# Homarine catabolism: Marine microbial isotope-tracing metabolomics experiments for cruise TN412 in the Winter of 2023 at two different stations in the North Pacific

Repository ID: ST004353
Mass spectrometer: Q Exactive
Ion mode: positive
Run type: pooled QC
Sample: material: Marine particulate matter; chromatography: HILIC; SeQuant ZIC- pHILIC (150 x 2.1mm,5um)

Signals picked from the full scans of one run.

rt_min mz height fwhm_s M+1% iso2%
10.41 163.092 1.2e5 10 - -
10.41 128.057 5.4e4 10 - -
10.41 173.092 4.1e4 17 - -
10.41 130.086 3.4e4 36 - -
10.42 169.106 1.3e5 11 - -
10.42 152.047 3.8e4 38 - -
10.44 146.058 1.2e5 10 - -
10.44 163.110 4.8e4 18 - -
10.44 193.134 3.5e4 20 - -
10.45 270.148 7.0e4 33 - -
10.45 191.093 4.9e4 13 - -
10.45 506.010 4.5e4 53 - -
10.45 96.056 4.2e4 7 - -
10.45 241.060 3.6e4 28 - -
10.45 215.102 3.2e4 8 - -
10.48 75.056 2.4e5 52 - -
10.48 179.093 1.1e5 6 - -
10.48 156.077 6.8e4 8 - -
10.48 93.022 6.1e4 15 - -
10.48 109.076 6.1e4 13 - -
10.48 115.087 6.0e4 5 - -
10.48 168.113 4.5e4 8 - -
10.48 279.159 4.1e4 45 - -
10.48 87.045 3.8e4 11 - -
10.48 113.082 3.8e4 13 - -
10.48 205.119 3.3e4 8 - -
10.50 148.097 1.2e5 8 - -
10.50 102.067 1.2e5 6 - -
10.50 100.040 1.1e5 13 - -
10.50 174.113 8.0e4 18 - -
10.50 144.102 8.0e4 14 - -
10.50 200.962 5.4e4 21 - -
10.50 159.077 5.2e4 10 - -
10.50 84.064 3.6e4 21 - -
10.50 161.137 3.6e4 9 - -
10.50 206.140 3.2e4 36 - -
10.51 191.074 1.2e5 11 - -
10.51 724.975 3.3e4 12 - -
10.51 720.981 3.3e4 14 - -
10.51 153.139 3.1e4 22 - -
10.53 201.052 1.6e5 8 - -
10.53 182.060 1.3e5 8 - -
10.53 130.063 1.0e5 13 - -
10.53 157.026 6.3e4 7 - -
10.53 110.097 5.4e4 31 - -
10.53 127.016 4.2e4 6 - -
10.53 219.048 3.6e4 9 - -
10.54 182.094 2.3e5 11 - -
10.54 398.006 3.2e4 9 - -
10.56 60.058 4.4e4 30 - -
10.56 112.175 4.0e4 6 - -
10.58 237.146 2.2e5 12 - -
10.58 185.129 4.0e4 14 - -
10.58 111.117 3.1e4 16 - -
10.59 135.102 5.0e4 26 - -
10.61 216.095 4.9e4 6 - -
10.61 147.113 4.5e4 14 - -
10.61 262.146 3.4e4 9 - -
10.62 189.076 2.3e5 10 15 -
10.64 175.108 5.6e4 12 - -
10.64 151.098 4.0e4 6 - -
10.65 158.118 5.0e4 10 - -
10.65 236.074 3.6e4 13 - -
10.65 99.067 3.4e4 5 - -
10.67 223.064 7.5e4 10 - -
10.67 132.984 3.5e4 28 - -
10.68 178.123 1.1e5 28 - -
10.68 115.095 3.4e4 27 - -
10.70 166.053 3.2e5 10 - -
10.70 165.058 1.2e5 11 - -
10.70 196.061 3.6e4 7 - -
10.70 392.288 3.5e4 45 - -
10.71 112.051 4.4e4 16 - -
10.71 149.027 4.3e4 11 - -
10.73 722.017 1.5e5 55 - -
10.74 306.049 3.6e4 7 - -
10.76 122.072 1.5e5 5 - -
10.76 136.087 1.1e5 6 - -
10.76 202.108 4.0e4 10 - -
10.78 176.092 1.2e5 11 - -
10.78 181.999 6.7e4 50 - -
10.78 183.996 5.6e4 53 - -
10.78 213.094 5.5e4 13 - -
10.78 112.051 4.7e4 9 - -
10.78 396.009 3.9e4 23 - -
10.79 93.055 2.2e5 13 - -
10.79 127.039 9.0e4 10 - -
10.79 199.169 3.6e4 12 - -
10.79 159.936 3.1e4 42 - -
10.81 97.029 2.8e5 12 10 -
10.81 203.097 1.7e5 10 - -
10.81 193.089 1.1e5 7 - -
10.81 145.050 1.1e5 11 - -
10.81 75.045 4.7e4 13 - -
10.81 99.045 3.6e4 12 - -
10.81 165.068 3.2e4 15 - -
10.81 151.042 3.1e4 10 - -
10.82 163.060 2.5e5 11 - -
10.82 716.025 2.4e5 54 - -
10.82 195.077 2.3e5 9 14 -
10.82 85.029 2.1e5 12 - -
10.82 300.165 6.2e4 12 - -
10.82 189.123 6.1e4 14 - -
10.82 202.094 6.0e4 9 - -
10.82 114.128 5.9e4 27 - -
10.82 726.011 3.7e4 13 - -
10.82 409.015 3.5e4 7 - -
10.82 363.553 3.1e4 6 - -
10.82 131.070 3.1e4 8 - -
10.84 345.003 7.4e4 55 - -
10.84 91.040 6.5e4 12 - -
10.84 347.000 3.8e4 48 - -
10.84 502.016 3.8e4 52 - -
10.85 138.022 8.5e4 14 - -
10.85 117.955 5.9e4 24 - -
10.85 210.076 5.7e4 10 - -
10.85 654.072 3.2e4 15 - -
10.87 183.086 8.1e4 13 - -
10.88 101.071 2.2e5 4 - -
10.88 97.077 2.0e5 6 - -
10.88 110.072 1.6e5 6 - -
10.88 137.082 1.3e5 7 - -
10.88 140.082 1.3e5 10 - -
10.88 343.006 8.8e4 53 - -
10.88 151.098 8.3e4 7 - -
10.88 102.067 8.2e4 5 - -
10.88 154.098 7.3e4 5 - -
10.88 99.067 6.9e4 5 - -
10.88 152.082 6.8e4 7 - -
10.88 123.067 6.8e4 8 - -
10.88 155.093 5.7e4 7 - -
10.88 114.067 5.4e4 4 - -
10.88 178.109 4.7e4 4 - -
10.88 193.109 4.7e4 8 - -
10.88 100.051 4.3e4 25 - -
10.88 166.098 4.3e4 22 - -
10.88 188.092 3.3e4 10 - -
10.90 222.134 3.1e4 13 - -
10.93 93.022 6.4e4 27 - -
10.93 169.028 4.6e4 29 - -
10.93 715.544 4.1e4 37 - -
10.95 93.041 4.6e4 90 - -
10.95 716.542 4.5e4 20 67 -
10.96 147.076 5.5e4 9 - -
10.96 247.129 3.8e4 14 - -
10.96 553.538 3.7e4 12 - -
10.96 290.143 3.6e4 11 - -
10.98 94.046 2.9e5 18 - -
10.98 724.013 6.9e4 50 - -
10.98 234.134 3.1e4 11 - -
10.99 112.087 2.9e5 7 - -
10.99 718.022 2.7e5 55 - -
10.99 720.020 2.6e5 56 - -
10.99 110.072 2.1e5 4 - -
10.99 97.077 1.9e5 5 - -
10.99 122.072 1.6e5 7 - -
10.99 137.082 1.5e5 7 - -
10.99 714.029 1.4e5 54 - -
10.99 140.082 1.3e5 6 - -
10.99 204.123 9.2e4 11 - -
10.99 151.098 8.0e4 7 - -
10.99 149.082 7.8e4 4 - -
10.99 172.991 7.1e4 38 - -
10.99 158.118 6.7e4 10 - -
10.99 126.066 6.6e4 6 - -
10.99 504.013 6.3e4 53 - -
10.99 341.009 5.1e4 50 - -
10.99 416.556 5.0e4 31 - -
10.99 556.534 4.9e4 27 - -
10.99 109.076 4.4e4 8 - -
10.99 127.087 3.7e4 26 - -
10.99 202.109 3.4e4 6 - -
11.01 195.069 2.9e5 11 12 -
11.01 289.139 2.3e5 11 - -
11.01 173.021 1.9e5 9 - -
11.01 269.040 1.4e5 8 - -
11.01 265.177 6.6e4 16 - -
11.01 250.068 6.1e4 9 - -
11.01 554.537 4.0e4 51 - -
11.01 290.002 3.9e4 33 - -
11.01 99.532 3.6e4 29 - -
11.01 82.066 3.2e4 54 - -
11.03 140.011 9.1e4 10 - -
11.03 116.107 5.6e4 8 - -
11.03 305.004 4.0e4 8 - -
11.03 601.069 3.6e4 24 - -
11.06 723.053 1.2e5 32 - -
11.06 552.560 9.8e4 5 - -
11.06 167.087 6.5e4 10 - -
11.06 98.061 4.1e4 12 - -
11.06 144.066 3.4e4 8 - -
11.06 160.023 3.1e4 9 - -
11.07 162.076 2.5e5 10 20 28
11.07 167.093 1.4e5 9 - -
11.07 104.074 1.2e5 9 - -
11.07 151.083 1.2e5 9 - -
11.07 134.081 9.5e4 9 - -
11.07 168.096 9.0e4 10 - -
11.07 122.085 5.1e4 9 - -
11.07 721.020 3.1e4 33 - -
11.09 168.090 2.7e5 9 - -
11.09 395.048 2.0e5 24 - -
11.09 150.079 3.9e4 4 - -
11.09 91.042 3.1e4 28 - -
11.11 344.042 1.0e5 30 - -
11.11 500.055 6.5e4 23 - -
11.11 232.044 5.0e4 20 - -
11.11 276.156 4.5e4 7 - -
11.11 550.562 4.0e4 5 - -
11.12 556.054 2.6e5 22 - -
11.12 662.061 2.1e5 21 - -
11.12 874.074 1.9e5 13 - -
11.12 196.007 1.7e5 46 - -
11.12 204.053 7.2e4 16 - -
11.12 189.123 7.1e4 7 - -
11.12 97.089 6.0e4 12 - -
11.12 394.049 5.8e4 12 - -
11.12 610.056 5.8e4 19 - -
11.12 869.080 5.2e4 6 - -
11.12 740.566 4.3e4 11 - -
11.12 153.984 3.3e4 31 - -
11.12 502.051 3.2e4 16 - -
11.14 503.051 3.1e5 30 - -
11.14 419.552 1.7e5 21 - -
11.14 549.065 9.9e4 23 - -
11.14 71.038 9.4e4 26 - -
11.14 289.041 9.4e4 23 - -
11.14 713.567 8.6e4 13 - -
11.14 712.568 7.8e4 10 - -
11.14 366.549 7.7e4 18 - -
11.14 471.557 7.0e4 15 - -
11.14 525.559 5.9e4 9 - -
11.14 526.557 5.8e4 13 - -
11.15 154.980 2.0e5 44 16 -
11.15 876.071 1.8e5 12 53 27
11.15 389.057 1.7e5 26 - -
11.15 418.554 1.7e5 21 - -
11.15 656.070 1.6e5 22 - -
11.15 664.058 1.3e5 22 - -
11.15 311.549 1.2e5 16 - -
11.15 164.092 9.5e4 15 - -
11.15 473.554 8.4e4 11 - -
11.15 714.567 7.7e4 10 65 83
11.15 553.558 7.6e4 18 - -
11.15 711.569 7.0e4 10 - -
11.15 397.045 6.8e4 21 - -
11.15 209.987 6.2e4 35 - -
11.15 578.562 5.6e4 20 - -
11.15 474.553 5.5e4 12 - -
11.15 873.574 5.4e4 17 - -
11.15 579.561 4.7e4 9 - -
11.15 875.567 4.3e4 13 - -
11.15 548.066 4.2e4 22 - -
11.15 527.555 3.7e4 13 - -
11.15 199.169 3.5e4 11 - -
11.17 442.060 3.1e5 32 19 -
11.17 283.050 2.8e5 26 - -
11.17 658.067 2.5e5 23 12 101
11.17 181.038 2.4e5 23 - -
11.17 450.048 2.3e5 29 - -
11.17 495.063 2.3e5 23 - -
11.17 873.076 2.1e5 12 - -
11.17 875.073 1.9e5 15 - -
11.17 872.077 1.7e5 13 - -
11.17 609.057 1.7e5 23 - -
11.17 603.066 1.4e5 23 - -
11.17 312.547 1.2e5 10 - -
11.17 365.551 1.0e5 18 - -
11.17 472.556 9.9e4 15 - -
11.17 392.052 9.1e4 16 - -
11.17 611.055 8.2e4 20 - -
11.17 452.045 6.1e4 29 - -
11.17 739.568 5.8e4 14 - -
11.17 449.049 5.6e4 23 - -
11.17 524.560 4.3e4 9 - -
11.17 741.565 4.2e4 7 - -
11.17 821.070 3.4e4 22 - -
11.17 666.055 3.4e4 27 - -
11.18 447.052 1.6e5 21 - -
11.18 339.048 1.6e5 23 - -
11.18 420.551 1.5e5 17 - -
11.18 417.555 1.3e5 17 - -
11.18 604.065 1.1e5 17 - -
11.18 557.053 9.2e4 21 53 -
11.18 337.051 9.1e4 20 - -
11.18 421.549 7.8e4 16 39 -
11.18 313.546 7.1e4 18 - -
11.18 870.079 6.9e4 19 - -
11.18 367.548 6.6e4 10 - -
11.18 551.561 6.5e4 13 - -
11.18 164.960 6.2e4 11 - -
11.18 390.055 4.0e4 13 - -
11.18 314.544 3.2e4 13 - -
11.20 505.048 1.1e5 26 - -
11.20 310.550 8.1e4 15 - -
11.20 96.081 7.2e4 39 - -
11.20 60.058 4.5e4 10 - -
11.20 819.073 3.8e4 16 - -
11.20 716.543 3.5e4 8 - -
11.22 871.078 1.1e5 19 - -
11.22 170.958 7.9e4 25 - -
11.22 363.553 7.3e4 14 - -
11.22 88.064 7.1e4 24 - -
11.22 94.547 6.0e4 20 - -
11.22 230.047 5.1e4 22 - -
11.22 710.571 4.3e4 14 - -
11.22 183.984 4.0e4 11 - -
11.23 158.981 1.3e5 34 - -
11.23 364.552 1.2e5 10 - -
11.23 119.069 1.1e5 44 - -
11.23 554.557 6.9e4 9 - -
11.23 341.045 6.8e4 26 - -
11.23 470.559 6.8e4 16 - -
11.23 150.076 6.8e4 11 - -
11.23 156.978 4.8e4 9 - -
11.23 712.033 3.9e4 5 - -
11.23 168.954 3.7e4 12 - -
11.23 234.041 3.7e4 35 - -
11.23 226.053 3.1e4 59 - -
11.25 152.983 2.5e5 48 - -
11.25 194.010 2.3e5 53 - -
11.25 198.011 1.7e5 46 - -
11.25 170.994 8.5e4 37 - -
11.25 159.017 7.9e4 25 - -
11.25 200.008 6.4e4 34 - -
11.25 166.957 6.3e4 37 - -
11.25 90.526 3.8e4 41 - -
11.25 174.113 3.1e4 9 - -
11.26 115.958 2.5e5 41 - -
11.26 179.102 1.3e5 8 - -
11.26 191.074 4.9e4 12 - -
11.26 132.984 3.9e4 11 - -
11.28 168.961 1.3e5 39 - -
11.28 117.955 8.6e4 19 - -
11.28 211.984 5.5e4 21 - -
11.29 104.107 2.3e5 12 - -
11.29 140.082 1.5e5 9 - -
11.29 173.092 1.5e5 8 - -
11.29 180.105 1.4e5 10 - -
11.29 122.072 1.4e5 16 - -
11.29 175.108 1.4e5 11 - -
11.29 191.103 9.9e4 7 - -
11.29 102.055 8.9e4 8 - -
11.29 136.087 8.0e4 14 - -
11.29 154.098 7.5e4 12 - -
11.29 134.100 6.6e4 8 - -
11.29 174.995 6.4e4 35 - -
11.29 108.056 5.7e4 13 - -
11.29 161.014 5.4e4 11 - -
11.29 275.135 5.1e4 21 - -
11.29 158.081 4.6e4 27 - -
11.29 127.087 4.5e4 20 - -
11.29 429.138 4.3e4 12 - -
11.29 175.098 4.2e4 12 - -
11.29 97.017 4.2e4 19 - -
11.29 133.968 4.0e4 5 - -
11.29 145.097 3.8e4 11 - -
11.29 290.269 3.5e4 23 - -
11.29 174.077 3.1e4 6 - -
11.31 182.033 2.9e5 17 15 49
11.31 253.142 1.9e5 12 - -
11.31 198.098 1.1e5 6 - -
11.31 161.092 1.1e5 9 - -
11.31 130.086 1.0e5 12 - -
11.31 182.068 6.7e4 12 - -
11.31 99.980 5.7e4 10 - -
11.31 176.868 5.7e4 5 - -
11.31 157.939 5.4e4 9 - -
11.31 200.962 5.3e4 6 - -
11.31 174.871 4.4e4 5 - -
11.31 392.288 3.5e4 21 - -
11.31 278.141 3.5e4 6 - -
11.31 279.159 3.3e4 21 - -
11.31 197.117 3.1e4 6 - -
11.32 137.082 2.0e5 7 - -
11.32 74.061 1.7e5 274 - -
11.32 198.965 8.4e4 6 - -
11.32 292.785 7.9e4 4 - -
11.32 250.129 7.8e4 9 - -
11.32 102.067 7.3e4 10 - -
11.32 163.098 7.2e4 13 - -
11.32 234.826 6.4e4 4 - -
11.32 149.082 6.0e4 6 - -
11.32 217.894 5.6e4 5 - -
11.32 173.916 5.5e4 6 - -
11.32 215.897 4.7e4 4 - -
11.32 244.119 4.6e4 21 - -
11.32 109.076 4.5e4 21 - -
11.32 290.788 4.4e4 4 - -
11.32 165.077 4.4e4 7 - -
11.32 159.936 4.2e4 9 - -
11.32 115.095 4.1e4 75 - -
11.32 115.087 3.7e4 18 - -
11.32 231.875 3.1e4 4 - -
11.34 97.077 2.3e5 4 - -
11.34 132.102 2.2e5 8 - -
11.34 101.071 2.0e5 9 - -
11.34 82.946 1.8e5 7 - -
11.34 151.098 1.2e5 12 - -
11.34 87.092 1.2e5 12 - -
